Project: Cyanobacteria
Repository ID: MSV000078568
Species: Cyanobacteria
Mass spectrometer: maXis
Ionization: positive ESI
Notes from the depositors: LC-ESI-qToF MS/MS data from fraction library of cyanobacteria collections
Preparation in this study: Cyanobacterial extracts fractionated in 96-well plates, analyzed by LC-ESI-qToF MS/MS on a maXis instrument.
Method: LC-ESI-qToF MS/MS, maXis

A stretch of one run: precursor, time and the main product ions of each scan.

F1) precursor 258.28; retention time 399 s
121.82 105
175.16 94
180.99 90
198.92 94
202.11 109
202.99 96
214.57 105
238.09 109
247.09 109
252.95 99
256.27 124
256.30 139
257.95 92
258.28 999

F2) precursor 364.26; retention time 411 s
123.12 128
178.98 158
207.11 148
211.12 194
223.09 256
226.97 131
235.13 154
275.25 131
286.30 128
358.17 145
362.19 178
362.23 273
363.88 151
364.25 999

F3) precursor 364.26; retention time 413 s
158.96 204
219.14 168
226.95 200
234.18 163
265.14 195
279.92 186
287.31 200
296.09 204
319.88 168
361.23 136
362.18 177
362.23 213
364.21 132
364.25 999

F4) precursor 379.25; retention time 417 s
116.07 76
125.14 80
149.09 75
194.13 85
249.15 198
261.15 199
279.16 999
280.16 132
324.95 76
361.23 87
377.19 76
377.24 105
377.37 77
379.24 529

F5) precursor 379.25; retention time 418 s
197.06 41
222.15 49
234.13 42
249.14 127
261.14 134
262.15 56
270.32 46
273.16 42
279.16 999
280.16 231
281.17 39
313.21 42
377.22 80
379.24 538

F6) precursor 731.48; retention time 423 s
116.95 21
179.07 22
192.08 22
223.13 20
226.95 21
319.23 22
375.28 25
377.23 999
378.23 275
379.25 161
379.48 22
393.19 21
432.86 20
598.78 21

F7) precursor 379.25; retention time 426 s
88.28 42
123.05 43
155.11 37
179.06 40
194.13 37
201.13 48
209.13 41
223.13 314
249.15 113
261.15 77
279.16 257
280.16 104
377.23 999
379.24 271

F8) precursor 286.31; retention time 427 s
99.12 51
123.08 72
201.19 68
220.93 49
223.42 53
254.08 88
269.31 57
284.33 332
286.31 999

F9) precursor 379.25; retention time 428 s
110.03 43
179.07 63
207.14 49
223.13 214
235.13 48
249.14 68
261.15 112
277.13 52
279.16 581
280.16 117
298.93 46
351.37 53
377.23 999
379.24 569

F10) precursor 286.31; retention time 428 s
48.10 50
132.92 48
148.99 49
201.09 48
214.14 60
219.90 71
220.93 113
229.09 60
240.92 49
284.29 101
284.33 430
286.31 999

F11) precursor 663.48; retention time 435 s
125.06 56
163.11 54
176.99 68
211.16 54
245.12 53
341.20 69
342.21 60
343.23 54
345.24 999
346.24 160
348.36 59
489.91 60
536.80 56
663.47 132

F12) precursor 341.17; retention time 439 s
87.25 104
117.07 118
154.09 104
187.10 99
211.17 106
251.23 99
273.18 221
287.19 102
293.21 999
293.82 113
294.22 268
339.30 102
341.16 108
341.21 212
